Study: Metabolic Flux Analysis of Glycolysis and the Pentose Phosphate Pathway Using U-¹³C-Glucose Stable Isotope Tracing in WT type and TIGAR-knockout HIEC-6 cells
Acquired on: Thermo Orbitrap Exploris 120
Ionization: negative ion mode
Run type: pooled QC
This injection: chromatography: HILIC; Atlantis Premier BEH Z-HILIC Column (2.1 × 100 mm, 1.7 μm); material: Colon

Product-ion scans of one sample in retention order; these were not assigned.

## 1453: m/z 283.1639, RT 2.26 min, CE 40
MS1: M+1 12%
95.9182 , 0.02
119.9055 , 0.02
130.0874 , 1.00
178.9919 , 0.01
201.0719 , 0.02
202.0788 , 0.06
203.0870 , 0.06
222.9814 , 0.02
240.9928 , 0.02
283.1641 , 0.11

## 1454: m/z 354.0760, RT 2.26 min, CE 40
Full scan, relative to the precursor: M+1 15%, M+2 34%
93.9027 , 0.17
95.9183 , 0.87
109.8975 , 0.08
119.9058 , 0.54
130.0875 , 0.27
137.8926 , 0.19
176.9761 , 0.14
178.9919 , 0.57
201.0714 , 0.08
202.0788 , 0.22
203.0868 , 0.24
222.9818 , 0.96
240.9924 , 1.00
354.0766 , 0.24

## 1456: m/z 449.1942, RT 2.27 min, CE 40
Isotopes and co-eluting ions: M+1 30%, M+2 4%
85.9448 , 0.06
128.0723 , 0.06
130.0875 , 0.72
187.0051 , 0.15
189.0208 , 0.63
201.0719 , 0.06
202.0788 , 0.20
203.0872 , 0.18
205.0154 , 0.15
207.0315 , 0.23
215.0237 , 0.07
318.1006 , 0.21
336.1106 , 1.00
449.1947 , 0.34

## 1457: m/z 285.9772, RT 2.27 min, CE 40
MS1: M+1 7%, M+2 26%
61.9883 , 1.00
94.9103 , 0.01
95.9184 , 0.02
106.9185 , 0.11
110.9053 , 0.77
119.9060 , 0.03
153.0287 , 0.01
178.9921 , 0.03
201.0712 , 0.08
202.0788 , 0.23
203.0867 , 0.22
222.9815 , 0.03
240.9926 , 0.04
285.9768 , 0.11

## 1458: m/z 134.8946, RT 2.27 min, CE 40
66.0098 , 0.04
93.0206 , 0.02
99.9257 , 0.05
108.0316 , 0.02
134.8947 , 1.00

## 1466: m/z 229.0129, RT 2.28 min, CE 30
125.9376 , 0.05
185.0242 , 0.03
201.0716 , 0.35
202.0788 , 0.89
203.0868 , 1.00
209.8464 , 0.03

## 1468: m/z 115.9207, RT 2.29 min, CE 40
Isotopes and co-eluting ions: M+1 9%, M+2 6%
99.9259 , 0.28
115.9208 , 1.00

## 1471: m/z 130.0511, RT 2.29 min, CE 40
84.0817 , 1.00
130.0546 , 0.69

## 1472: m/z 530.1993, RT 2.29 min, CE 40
130.0873 , 0.29
184.9895 , 0.04
187.0054 , 0.06
189.0208 , 0.31
201.0717 , 0.32
202.0788 , 0.94
203.0869 , 1.00
205.0159 , 0.04
207.0317 , 0.10
265.0366 , 0.05
318.1006 , 0.09
336.1105 , 0.41
378.1208 , 0.17
449.1952 , 0.29

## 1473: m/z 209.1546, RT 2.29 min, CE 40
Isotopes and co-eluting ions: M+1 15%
79.9576 , 0.04
99.9268 , 0.03
201.0719 , 0.29
202.0788 , 1.00
203.0870 , 0.90
209.1548 , 0.73

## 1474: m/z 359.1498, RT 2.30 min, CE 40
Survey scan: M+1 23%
82.9693 , 0.03
85.0307 , 0.03
86.9985 , 0.03
130.0876 , 0.92
189.1196 , 0.03
201.0716 , 0.37
202.0788 , 1.00
203.0869 , 0.94
227.9781 , 0.10
245.9890 , 0.03
250.0582 , 0.03
359.1508 , 0.92

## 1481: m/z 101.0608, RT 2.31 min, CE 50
83.9307 , 0.12
101.0608 , 1.00

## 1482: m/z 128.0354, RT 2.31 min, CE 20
64.0028 , 0.03
99.9945 , 0.05
128.0353 , 1.00

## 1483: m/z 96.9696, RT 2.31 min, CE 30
78.9591 , 1.00
96.9701 , 0.63

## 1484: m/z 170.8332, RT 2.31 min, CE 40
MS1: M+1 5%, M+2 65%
66.0098 , 0.04
122.0353 , 0.03
148.9668 , 0.03
170.8334 , 1.00

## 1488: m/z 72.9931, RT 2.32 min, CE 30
53.8190 , 0.49
54.5128 , 0.44
56.2254 , 0.54
58.8502 , 0.42
72.9933 , 1.00

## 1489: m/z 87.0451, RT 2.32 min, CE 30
50.4381 , 0.43
51.3744 , 0.49
87.0451 , 1.00

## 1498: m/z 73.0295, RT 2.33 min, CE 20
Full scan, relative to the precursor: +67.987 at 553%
58.5345 , 0.99
63.1154 , 1.00

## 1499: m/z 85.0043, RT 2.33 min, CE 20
55.5788 , 0.98
77.0420 , 1.00

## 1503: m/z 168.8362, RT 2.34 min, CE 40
69.6487 , 0.03
75.6312 , 0.03
95.1845 , 0.03
126.5780 , 0.03
168.8364 , 1.00

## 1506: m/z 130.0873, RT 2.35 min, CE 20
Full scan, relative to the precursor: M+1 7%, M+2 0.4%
84.0817 , 0.01
130.0873 , 1.00

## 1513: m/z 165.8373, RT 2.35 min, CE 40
79.9575 , 0.10
82.8840 , 0.03
165.8374 , 1.00

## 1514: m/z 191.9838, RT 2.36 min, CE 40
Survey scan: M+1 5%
59.0139 , 1.00
61.9883 , 0.07
132.9710 , 0.16
145.8656 , 0.08
146.8635 , 0.15
176.9606 , 0.11

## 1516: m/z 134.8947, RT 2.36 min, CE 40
66.0098 , 0.02
92.0251 , 0.01
93.0206 , 0.01
99.9258 , 0.04
108.0317 , 0.01
134.8947 , 1.00

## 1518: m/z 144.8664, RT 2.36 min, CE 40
66.0099 , 0.19
71.0503 , 0.05
100.9264 , 0.08
118.0158 , 0.06
144.8665 , 1.00

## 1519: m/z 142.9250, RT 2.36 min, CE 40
59.0137 , 0.05
74.0250 , 0.11
116.0259 , 0.05
142.9248 , 1.00

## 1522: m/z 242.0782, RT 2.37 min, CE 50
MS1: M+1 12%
59.0140 , 0.13
61.9884 , 0.06
133.1276 , 0.04
201.0715 , 0.37
202.0566 , 0.02
202.0788 , 1.00
203.0870 , 0.86

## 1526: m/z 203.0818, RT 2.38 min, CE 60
54.9495 , 0.14
59.0139 , 1.00
107.8775 , 0.11
201.0706 , 0.83

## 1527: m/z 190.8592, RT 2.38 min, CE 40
59.0140 , 0.06
61.9883 , 0.12
61.9922 , 0.02
87.9828 , 0.03
131.9726 , 0.08
144.8664 , 1.00
190.8592 , 0.06

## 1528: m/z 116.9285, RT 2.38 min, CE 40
64.0067 , 0.07
66.0099 , 0.14
74.0245 , 0.11
90.0099 , 0.68
94.9242 , 0.08
100.9260 , 1.00

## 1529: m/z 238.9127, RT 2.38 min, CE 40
59.0139 , 0.43
61.9884 , 0.14
74.9910 , 0.08
91.0224 , 0.10
116.9286 , 0.56
142.9258 , 0.16
149.0102 , 0.06
176.8960 , 0.11
194.9061 , 0.49
201.0722 , 0.25
202.0788 , 0.69
203.0872 , 0.67
223.0286 , 1.00
238.9134 , 0.12

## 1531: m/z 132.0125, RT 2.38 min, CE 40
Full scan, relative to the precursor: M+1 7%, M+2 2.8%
76.8398 , 0.25
107.4466 , 0.25
108.8212 , 0.25
114.2096 , 0.23
124.2725 , 0.25
132.0129 , 1.00

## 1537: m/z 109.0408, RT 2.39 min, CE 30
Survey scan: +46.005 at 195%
54.1069 , 0.92
54.3536 , 1.00
64.4286 , 0.90
69.5686 , 0.96

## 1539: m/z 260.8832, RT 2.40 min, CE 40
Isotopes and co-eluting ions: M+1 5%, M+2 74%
125.8747 , 1.00
128.8718 , 0.03
129.8799 , 0.02
132.0122 , 0.02
160.8433 , 0.03
161.8513 , 0.18
180.9171 , 0.04
201.0712 , 0.11
202.0788 , 0.37
202.1031 , 0.02
203.0867 , 0.36
224.9068 , 0.25
224.9795 , 0.02
260.8835 , 0.03

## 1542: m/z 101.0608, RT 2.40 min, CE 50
99.9258 , 0.22
100.9259 , 0.19
100.9338 , 1.00
100.9462 , 0.34
101.0607 , 0.96

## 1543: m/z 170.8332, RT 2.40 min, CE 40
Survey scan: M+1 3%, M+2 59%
58.0296 , 0.02
66.0098 , 0.03
86.0250 , 0.05
134.0503 , 0.02
170.8335 , 1.00

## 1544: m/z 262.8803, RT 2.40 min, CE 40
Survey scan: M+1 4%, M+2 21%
113.0465 , 0.03
125.8747 , 1.00
127.8716 , 1.00
130.8689 , 0.08
131.8762 , 0.05
142.9260 , 0.05
163.8481 , 0.38
201.0711 , 0.24
202.0788 , 0.90
203.0868 , 0.87
224.9063 , 0.27
226.9038 , 0.31

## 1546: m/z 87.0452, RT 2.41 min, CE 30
66.0474 , 0.20
87.0453 , 1.00

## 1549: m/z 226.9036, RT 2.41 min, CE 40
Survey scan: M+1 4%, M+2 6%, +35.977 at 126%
125.8751 , 0.01
127.8717 , 1.00
201.0715 , 0.12
202.0788 , 0.27
203.0525 , 0.01
203.0870 , 0.26

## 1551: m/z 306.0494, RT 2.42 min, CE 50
53.3317 , 0.04
54.3392 , 0.04
67.8697 , 0.04
69.7724 , 0.04
82.8532 , 0.04
201.0714 , 0.31
202.0788 , 0.99
203.0870 , 1.00
233.4074 , 0.04

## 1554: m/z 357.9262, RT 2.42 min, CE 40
124.8773 , 0.02
125.8748 , 1.00
127.8717 , 0.19
132.0128 , 0.02
180.9176 , 0.03
201.0714 , 0.08
202.0788 , 0.23
203.0867 , 0.22
224.9068 , 0.29
226.9043 , 0.03

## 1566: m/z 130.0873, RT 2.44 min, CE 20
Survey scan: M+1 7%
130.0546 , 0.01
130.0616 , 0.01
130.0873 , 1.00
130.1077 , 0.01
130.1128 , 0.01
130.1275 , 0.01

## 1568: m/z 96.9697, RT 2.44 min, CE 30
63.0396 , 0.26
78.0878 , 0.27
78.9593 , 1.00
96.9696 , 0.49

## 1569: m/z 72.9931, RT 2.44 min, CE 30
51.7761 , 0.67
61.8976 , 0.68
62.8012 , 0.70
68.9774 , 0.69
72.9930 , 1.00

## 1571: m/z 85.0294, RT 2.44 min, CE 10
57.9934 , 0.32
85.0295 , 1.00

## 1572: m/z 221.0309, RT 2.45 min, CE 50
59.0140 , 0.05
91.9136 , 0.58
95.0515 , 0.04
117.9167 , 0.26
174.9867 , 0.11
178.9843 , 0.14
193.0901 , 0.04
201.0711 , 0.38
202.0788 , 1.00
203.0866 , 0.96
214.2303 , 0.04
221.0291 , 0.04

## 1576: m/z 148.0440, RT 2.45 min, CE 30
54.9853 , 0.41
56.9300 , 0.33
57.0065 , 0.39
59.0753 , 0.31
96.1150 , 0.34
100.8817 , 0.33
102.1387 , 0.34
103.9578 , 0.34
104.9316 , 1.00
127.9900 , 0.30
131.9478 , 0.34
132.8645 , 0.31

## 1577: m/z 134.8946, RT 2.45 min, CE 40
66.0098 , 0.02
93.0206 , 0.01
99.9258 , 0.04
108.0316 , 0.01
134.8947 , 1.00

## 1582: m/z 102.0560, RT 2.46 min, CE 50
79.0452 , 0.54
84.9314 , 0.53
102.0565 , 1.00

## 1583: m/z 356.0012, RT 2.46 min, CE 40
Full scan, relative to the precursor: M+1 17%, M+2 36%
97.9156 , 0.06
116.0508 , 0.03
121.9025 , 0.07
125.8749 , 1.00
130.0876 , 0.13
180.9177 , 0.03
180.9897 , 0.04
201.0705 , 0.04
202.0788 , 0.12
203.0850 , 0.22
224.9071 , 0.29
224.9791 , 0.11
225.0642 , 0.05
242.9898 , 0.08

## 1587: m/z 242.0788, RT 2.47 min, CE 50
61.9887 , 0.16
183.0959 , 0.04
201.0717 , 0.30
202.0788 , 0.88
203.0863 , 1.00

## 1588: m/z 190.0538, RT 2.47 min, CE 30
55.9144 , 0.16
90.9393 , 0.70
130.0880 , 0.47
132.0126 , 1.00
134.8657 , 0.19
144.8668 , 0.40

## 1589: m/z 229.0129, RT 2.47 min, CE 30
125.9379 , 0.06
127.8704 , 0.06
129.8680 , 0.12
163.1592 , 0.04
201.0716 , 0.31
202.0788 , 0.94
203.0868 , 1.00

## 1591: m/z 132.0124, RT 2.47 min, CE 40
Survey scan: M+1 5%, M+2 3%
100.9341 , 0.05
115.9216 , 0.06
132.0128 , 1.00

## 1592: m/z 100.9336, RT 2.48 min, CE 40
53.8986 , 0.01
83.9309 , 0.02
100.9337 , 1.00

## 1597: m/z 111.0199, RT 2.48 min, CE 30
110.9761 , 0.15
111.0201 , 1.00

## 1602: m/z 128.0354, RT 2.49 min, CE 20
99.9942 , 0.06
128.0355 , 1.00

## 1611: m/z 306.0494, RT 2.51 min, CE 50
112.8477 , 0.03
116.9492 , 0.05
201.0719 , 0.26
202.0414 , 0.06
202.0788 , 0.89
203.0527 , 0.03
203.0864 , 1.00
259.0642 , 0.03

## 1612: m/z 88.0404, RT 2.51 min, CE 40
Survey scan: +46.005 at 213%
72.6673 , 0.11
88.0406 , 1.00

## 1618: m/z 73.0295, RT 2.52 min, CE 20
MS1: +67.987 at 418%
52.2034 , 0.88
57.8586 , 1.00

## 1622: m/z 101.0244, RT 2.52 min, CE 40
99.9259 , 0.09
100.9339 , 1.00
100.9462 , 0.19
101.0609 , 0.76
101.0872 , 0.04

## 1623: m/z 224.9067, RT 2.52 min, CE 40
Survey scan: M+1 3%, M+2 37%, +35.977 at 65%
121.9024 , 0.01
125.8747 , 1.00
130.0663 , 0.03
201.0714 , 0.09
202.0788 , 0.27
203.0867 , 0.27
224.9073 , 0.01

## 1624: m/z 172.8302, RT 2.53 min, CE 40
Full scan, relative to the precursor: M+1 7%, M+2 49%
76.9704 , 0.04
109.0355 , 0.02
154.9473 , 0.49
172.8310 , 1.00

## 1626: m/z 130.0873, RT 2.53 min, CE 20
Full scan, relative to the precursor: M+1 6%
130.0545 , 0.01
130.0615 , 0.01
130.0874 , 1.00
130.1128 , 0.01
130.1277 , 0.01

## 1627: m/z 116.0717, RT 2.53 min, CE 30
99.9259 , 0.85
116.0717 , 1.00

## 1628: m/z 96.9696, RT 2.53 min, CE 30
78.9594 , 1.00
96.9696 , 0.67

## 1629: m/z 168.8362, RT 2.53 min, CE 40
87.0124 , 0.04
168.8363 , 1.00

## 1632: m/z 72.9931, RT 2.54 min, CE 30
62.7460 , 0.54
72.9930 , 1.00

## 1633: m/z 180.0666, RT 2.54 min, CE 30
137.5724 , 1.00

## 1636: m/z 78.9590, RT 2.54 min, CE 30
50.0232 , 0.47
57.4328 , 0.48
58.6016 , 0.44
61.1560 , 0.43
62.6506 , 0.43
78.9592 , 1.00

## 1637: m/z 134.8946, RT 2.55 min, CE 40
66.0098 , 0.14
92.0256 , 0.01
93.0207 , 0.09
99.9259 , 0.05
108.0316 , 0.08
134.8947 , 1.00

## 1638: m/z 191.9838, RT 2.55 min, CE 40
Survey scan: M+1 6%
59.0139 , 1.00
132.0135 , 0.05
132.9709 , 0.19
176.9611 , 0.11

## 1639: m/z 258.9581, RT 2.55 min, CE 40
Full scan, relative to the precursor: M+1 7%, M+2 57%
95.9179 , 0.06
119.9058 , 0.06
201.0720 , 0.30
202.0788 , 1.00
203.0865 , 0.93
222.9814 , 0.11
246.7808 , 0.05
258.9588 , 0.11

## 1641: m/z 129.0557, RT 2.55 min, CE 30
78.0503 , 0.31
129.0563 , 1.00

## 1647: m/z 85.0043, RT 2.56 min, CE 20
50.6930 , 1.00
80.1562 , 0.92

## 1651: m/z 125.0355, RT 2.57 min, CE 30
59.0140 , 1.00
110.1402 , 0.29
125.0352 , 0.66

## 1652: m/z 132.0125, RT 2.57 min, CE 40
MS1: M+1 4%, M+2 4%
128.0442 , 0.10
132.0122 , 1.00

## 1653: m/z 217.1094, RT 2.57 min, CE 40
59.0138 , 1.00
61.9883 , 0.45
117.9578 , 0.04
132.0125 , 0.02
132.9824 , 0.03
146.0721 , 0.01
148.0875 , 0.01
172.0881 , 0.03
174.9924 , 0.31
189.1144 , 0.02
201.0715 , 0.06
202.0788 , 0.16
203.0866 , 0.15
217.1090 , 0.09

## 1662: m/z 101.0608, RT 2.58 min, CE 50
83.9314 , 0.11
101.0608 , 1.00

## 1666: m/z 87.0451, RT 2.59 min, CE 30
53.3068 , 0.33
70.7434 , 0.38
77.3072 , 0.35
87.0455 , 1.00

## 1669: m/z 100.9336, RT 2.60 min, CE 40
59.0142 , 0.08
100.9339 , 1.00

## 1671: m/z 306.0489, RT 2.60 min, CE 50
133.9627 , 0.04
151.1671 , 0.04
163.9161 , 0.04
201.0715 , 0.26
202.0414 , 0.05
202.0788 , 1.00
203.0870 , 0.97

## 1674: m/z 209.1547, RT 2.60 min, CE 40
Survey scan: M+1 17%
56.9268 , 0.04
201.0714 , 0.48
202.0788 , 1.00
203.0866 , 0.96
209.1544 , 0.35

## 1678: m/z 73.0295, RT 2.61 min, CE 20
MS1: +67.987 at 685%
61.5309 , 1.00

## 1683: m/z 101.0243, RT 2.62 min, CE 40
100.9259 , 0.24
100.9341 , 0.32
100.9460 , 0.44
101.0609 , 1.00

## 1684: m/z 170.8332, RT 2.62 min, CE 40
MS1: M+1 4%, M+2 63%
61.9885 , 0.02
66.0099 , 0.05
75.9761 , 0.01
96.9606 , 0.02
170.8335 , 1.00

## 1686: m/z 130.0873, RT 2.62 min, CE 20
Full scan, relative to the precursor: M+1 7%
130.0544 , 0.01
130.0616 , 0.01
130.0873 , 1.00
130.1127 , 0.01
130.1277 , 0.01

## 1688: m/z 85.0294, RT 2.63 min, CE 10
57.9935 , 0.39
85.0293 , 1.00

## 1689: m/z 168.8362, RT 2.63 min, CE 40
72.9858 , 0.02
125.0970 , 0.02
132.9373 , 0.02
168.8363 , 1.00

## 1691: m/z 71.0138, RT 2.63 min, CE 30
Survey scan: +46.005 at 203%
59.1602 , 0.30
71.0140 , 1.00

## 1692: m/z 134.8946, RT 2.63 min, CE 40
66.0097 , 0.05
93.0207 , 0.02
99.9258 , 0.05
108.0317 , 0.03
134.8947 , 1.00
